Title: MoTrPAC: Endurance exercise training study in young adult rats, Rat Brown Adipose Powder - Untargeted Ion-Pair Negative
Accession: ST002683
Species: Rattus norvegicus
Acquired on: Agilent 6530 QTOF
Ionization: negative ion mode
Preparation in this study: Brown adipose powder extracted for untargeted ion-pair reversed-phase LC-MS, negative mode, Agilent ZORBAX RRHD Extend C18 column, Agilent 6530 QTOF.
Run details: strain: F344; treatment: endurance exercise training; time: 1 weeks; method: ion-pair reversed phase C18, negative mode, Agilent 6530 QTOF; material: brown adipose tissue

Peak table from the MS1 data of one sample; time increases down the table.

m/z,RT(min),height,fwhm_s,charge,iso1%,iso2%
416.996,6.86,2.9e3,8,-,-,-
323.027,6.86,2.8e3,5,-,-,-
318.076,6.86,2.7e3,6,-,-,-
354.955,6.86,2.4e3,5,-,-,-
694.066,6.87,6.7e3,6,-,-,-
866.079,6.87,5.4e3,5,1,73,-
844.097,6.87,4.3e3,5,-,-,-
688.050,6.87,3.8e3,7,-,-,-
425.032,6.87,3.4e3,7,-,-,-
220.977,6.87,3.3e3,5,-,-,-
882.046,6.87,2.8e3,5,-,-,-
860.061,6.87,2.8e3,6,-,-,-
716.048,6.87,2.5e3,5,-,-,-
516.038,6.89,1.2e4,7,-,-,-
448.070,6.89,9.6e3,5,-,-,-
189.040,6.89,8.7e3,7,-,-,-
454.087,6.89,8.5e3,4,-,-,-
598.045,6.89,7.4e3,7,-,-,-
530.077,6.89,4.7e3,7,-,-,-
1017.113,6.89,4.2e3,4,-,-,-
534.010,6.89,4.1e3,6,-,-,-
143.046,6.89,3.2e3,7,-,-,-
924.107,6.89,3.2e3,5,-,-,-
351.053,6.89,3.0e3,4,-,-,-
595.043,6.89,3.0e3,11,-,-,-
1023.130,6.89,2.9e3,4,-,-,-
902.124,6.89,2.9e3,4,-,-,-
888.057,6.89,2.8e3,4,-,-,-
449.066,6.89,2.6e3,6,-,-,-
555.991,6.89,2.6e3,9,-,-,-
792.043,6.89,2.6e3,6,1,68,-
995.128,6.89,2.5e3,5,-,-,-
635.996,6.89,2.5e3,11,-,-,-
132.924,6.91,1.2e4,19,-,-,-
829.136,6.91,8.5e3,5,1,36,-
178.844,6.91,8.3e3,6,-,-,-
180.841,6.91,7.2e3,6,-,-,-
823.119,6.91,7.0e3,5,-,-,-
409.982,6.91,6.6e3,6,-,-,-
1001.149,6.91,6.4e3,4,1,70,36
346.056,6.91,5.6e3,6,-,-,-
407.993,6.91,5.5e3,4,-,-,-
115.921,6.91,5.5e3,19,-,-,-
845.100,6.91,5.4e3,6,-,-,-
383.979,6.91,4.9e3,7,-,-,-
980.170,6.91,4.8e3,5,-,-,-
669.080,6.91,4.3e3,6,1,61,65
254.077,6.91,4.0e3,5,-,-,-
301.968,6.91,4.0e3,10,-,-,-
620.028,6.91,4.0e3,7,1,27,-
851.114,6.91,3.8e3,5,-,-,-
288.067,6.91,3.7e3,6,-,-,-
801.126,6.91,3.5e3,5,-,-,-
927.113,6.91,3.4e3,5,-,-,-
958.187,6.91,3.4e3,4,-,-,-
755.098,6.91,3.4e3,4,-,-,-
1174.165,6.91,3.3e3,5,-,-,-
1039.094,6.91,3.2e3,5,-,-,-
1136.217,6.91,3.1e3,4,-,-,-
566.105,6.91,2.9e3,4,-,-,-
614.014,6.91,2.8e3,6,-,-,-
943.078,6.91,2.7e3,4,-,-,-
986.187,6.91,2.5e3,4,-,-,-
544.032,6.91,2.4e3,9,-,-,-
410.061,6.92,1.2e4,7,1,22,-
730.112,6.92,1.2e4,6,1,36,18
657.122,6.92,1.2e4,5,1,28,-
486.047,6.92,1.2e4,7,-,-,-
350.040,6.92,1.2e4,7,-,-,-
361.996,6.92,8.5e3,7,-,-,-
191.020,6.92,7.6e3,6,-,-,-
629.113,6.92,5.6e3,6,-,-,-
476.073,6.92,5.6e3,7,-,-,-
391.054,6.92,5.2e3,8,-,-,-
382.051,6.92,4.9e3,11,-,-,-
733.116,6.92,3.9e3,5,-,-,-
431.962,6.92,3.9e3,4,-,-,-
1059.178,6.92,3.9e3,4,-,-,-
442.002,6.92,3.7e3,5,-,-,-
494.043,6.92,3.4e3,19,-,-,-
679.104,6.92,3.3e3,6,-,-,-
691.061,6.92,2.7e3,4,-,-,-
128.035,6.92,2.7e3,6,-,-,-
774.077,6.92,2.5e3,5,-,-,-
129.019,6.92,2.5e3,4,-,-,-
427.983,6.94,6.4e3,7,-,-,-
448.016,6.94,5.9e3,7,-,-,-
508.029,6.94,5.9e3,6,-,-,-
432.043,6.94,5.1e3,6,-,-,-
752.094,6.94,5.0e3,6,1,41,-
495.082,6.94,4.8e3,6,-,-,-
498.102,6.94,3.1e3,4,-,-,-
360.012,6.96,3.9e3,7,-,-,-
413.036,6.96,3.5e3,7,-,-,-
338.066,6.96,3.1e3,9,-,-,-
362.994,6.96,2.4e3,5,-,-,-
163.896,6.96,2.4e3,4,-,-,-
265.944,6.96,2.4e3,5,-,-,-
423.028,6.97,1.2e4,14,-,-,-
440.053,6.97,5.0e3,5,-,-,-
386.984,6.97,3.7e3,9,-,-,-
462.030,6.97,3.6e3,7,-,-,-
533.228,6.97,2.8e3,4,-,-,-
569.205,6.97,2.7e3,4,-,-,-
399.976,6.97,2.4e3,9,-,-,-
288.120,6.99,7.7e3,6,-,-,-
304.982,6.99,4.6e3,9,-,-,-
346.296,6.99,3.9e3,60,-,-,-
255.984,6.99,3.7e3,16,-,-,-
308.930,6.99,3.6e3,11,-,-,-
520.999,6.99,3.1e3,8,-,-,-
310.102,6.99,3.0e3,5,-,-,-
99.926,7.01,5.1e3,20,-,-,-
110.986,7.01,4.7e3,7,-,-,-
392.960,7.01,4.0e3,9,-,-,-
198.919,7.01,3.0e3,18,-,-,-
385.023,7.01,2.9e3,12,-,-,-
290.960,7.02,8.0e3,9,-,-,-
372.961,7.02,6.6e3,9,-,-,-
390.932,7.02,4.1e3,15,-,-,-
454.961,7.02,3.8e3,11,-,-,-
472.936,7.02,3.1e3,12,-,-,-
460.979,7.02,2.9e3,12,-,-,-
192.988,7.02,2.9e3,11,-,-,-
424.937,7.02,2.8e3,6,-,-,-
356.994,7.04,5.6e3,20,-,-,-
296.974,7.04,4.7e3,9,-,-,-
350.109,7.04,3.6e3,5,-,-,-
536.960,7.04,3.0e3,8,-,-,-
134.895,7.04,2.7e3,14,-,-,-
368.153,7.04,2.6e3,14,-,-,-
382.987,7.04,2.5e3,11,-,-,-
294.935,7.04,2.4e3,10,-,-,-
316.979,7.05,6.8e3,14,-,-,-
100.934,7.05,4.9e3,20,-,-,-
514.983,7.05,4.6e3,15,-,-,-
117.929,7.05,3.2e3,16,-,-,-
408.977,7.05,2.6e3,6,-,-,-
388.936,7.05,2.4e3,14,-,-,-
378.975,7.07,2.7e3,11,-,-,-
242.965,7.07,2.4e3,10,-,-,-
505.000,7.09,9.3e3,11,1,19,-
498.983,7.09,8.8e3,12,1,27,-
432.980,7.09,6.7e3,21,-,-,-
374.993,7.09,6.6e3,15,-,-,-
229.012,7.09,5.2e3,14,-,-,-
392.964,7.09,4.9e3,17,-,-,-
580.985,7.09,4.0e3,10,-,-,-
219.978,7.09,3.9e3,13,-,-,-
556.971,7.09,3.5e3,13,-,-,-
236.948,7.09,3.2e3,16,-,-,-
311.015,7.09,3.1e3,10,-,-,-
520.985,7.09,2.9e3,8,-,-,-
392.927,7.09,2.5e3,19,-,-,-
464.987,7.09,2.5e3,11,-,-,-
237.950,7.09,2.4e3,14,-,-,-
340.995,7.10,1.3e4,12,1,10,-
236.971,7.10,9.7e3,16,-,-,-
305.023,7.10,8.8e3,12,-,-,-
463.012,7.10,8.1e3,13,-,-,-
480.985,7.10,7.5e3,10,1,27,46
440.964,7.10,5.9e3,11,-,-,-
400.979,7.10,5.8e3,13,-,-,-
438.992,7.10,4.1e3,15,-,-,-
580.989,7.10,3.9e3,11,-,-,-
334.978,7.10,3.8e3,14,-,-,-
490.983,7.10,3.3e3,10,-,-,-
511.017,7.10,3.1e3,11,-,-,-
364.960,7.10,2.7e3,10,-,-,-
131.945,7.10,2.6e3,20,-,-,-
638.970,7.10,2.6e3,9,-,-,-
476.960,7.10,2.5e3,5,-,-,-
558.950,7.10,2.5e3,9,-,-,-
61.989,7.12,1.2e4,17,-,-,-
276.941,7.12,8.0e3,12,-,-,-
358.947,7.12,7.8e3,11,-,-,-
387.026,7.12,6.9e3,14,-,-,-
282.958,7.12,6.1e3,12,-,-,-
416.981,7.12,5.7e3,12,-,-,-
516.955,7.12,5.3e3,13,1,34,59
474.967,7.12,4.9e3,13,-,-,-
587.003,7.12,4.2e3,10,-,-,-
598.957,7.12,3.9e3,11,-,-,-
456.995,7.12,3.8e3,15,-,-,-
522.965,7.12,3.8e3,13,-,-,-
318.973,7.12,3.6e3,16,-,-,-
347.012,7.12,3.4e3,10,-,-,-
469.029,7.12,3.3e3,11,-,-,-
540.967,7.12,3.3e3,8,-,-,-
622.974,7.12,2.9e3,10,-,-,-
313.989,7.12,2.5e3,8,-,-,-
429.015,7.12,2.4e3,10,-,-,-
398.982,7.14,1.1e4,13,-,-,-
434.949,7.14,5.0e3,10,-,-,-
143.991,7.14,4.4e3,9,-,-,-
176.988,7.14,4.1e3,14,-,-,-
223.020,7.14,3.3e3,13,-,-,-
408.983,7.14,3.1e3,5,-,-,-
436.943,7.14,3.0e3,10,-,-,-
258.990,7.14,3.0e3,12,-,-,-
